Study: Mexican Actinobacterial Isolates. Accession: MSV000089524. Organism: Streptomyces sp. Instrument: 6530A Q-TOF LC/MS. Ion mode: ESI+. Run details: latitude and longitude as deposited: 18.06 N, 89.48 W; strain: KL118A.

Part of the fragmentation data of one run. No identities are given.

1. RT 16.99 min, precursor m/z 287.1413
Product m/z:
105.069,110.035,122.095,140.069
RA:
100.0,2.2,31.1,29.4

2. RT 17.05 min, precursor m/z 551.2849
Product m/z:
72.073,93.082,105.067,122.098,140.066,287.127,287.852,338.144,373.972
RA:
5.4,7.3,83.4,15.9,100.0,38.0,5.2,20.3,5.3

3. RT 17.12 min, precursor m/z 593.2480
Product m/z:
56.049,72.083,104.052,105.056,122.018,133.029,136.074,150.058,164.103,170.052,211.147,231.070,277.081,329.078
RA:
10.7,4.9,100.0,6.8,10.4,95.0,8.9,74.4,10.4,2.6,3.2,10.3,2.1,4.1

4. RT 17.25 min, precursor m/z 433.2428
Product m/z:
70.066,105.077,116.074,191.114,219.133
RA:
24.9,59.3,100.0,13.6,22.9

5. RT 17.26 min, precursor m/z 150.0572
Product m/z:
56.051,61.009,85.009,87.024,102.080,104.048,104.944,104.996,105.054,133.034,133.991
RA:
66.9,100.0,5.4,18.6,3.7,41.9,10.0,23.5,61.1,33.3,4.0

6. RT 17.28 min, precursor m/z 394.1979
Product m/z:
81.069,86.096,159.088,304.121
RA:
27.4,100.0,4.8,14.7

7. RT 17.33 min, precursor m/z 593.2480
Product m/z:
84.042,86.094,102.053,104.051,105.069,133.031,150.059,234.149,278.108,290.940
RA:
3.0,2.8,4.0,62.5,20.7,100.0,35.2,8.6,10.6,7.6

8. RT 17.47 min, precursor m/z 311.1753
Product m/z:
105.071,121.057,133.101,147.041,148.070,252.139
RA:
12.9,42.3,11.1,24.7,100.0,10.1

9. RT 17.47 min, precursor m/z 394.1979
Product m/z:
86.096,87.058,133.112,144.129,148.053,206.117,233.158
RA:
100.0,10.6,6.8,8.3,8.2,20.4,6.7

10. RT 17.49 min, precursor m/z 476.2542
Product m/z:
105.066,122.090,130.065,148.076,150.871,183.085,207.108,251.156,252.138,402.284
RA:
22.2,3.5,9.7,100.0,4.3,3.6,4.2,9.6,32.7,2.2

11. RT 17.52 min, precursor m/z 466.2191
Product m/z:
84.041,112.051,215.121,234.087,259.116,301.118,319.146
RA:
7.0,14.2,3.0,100.0,6.1,3.7,27.2

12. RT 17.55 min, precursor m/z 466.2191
Product m/z:
106.071,112.046,112.986,114.055,135.052,135.093,137.074,174.979,178.101,206.098,218.089,232.122,234.084,234.782,235.107,302.110,319.154,358.725
RA:
10.2,11.7,2.2,7.8,6.3,3.5,7.5,3.5,13.8,6.0,9.9,3.6,100.0,2.9,3.3,3.9,21.4,2.9
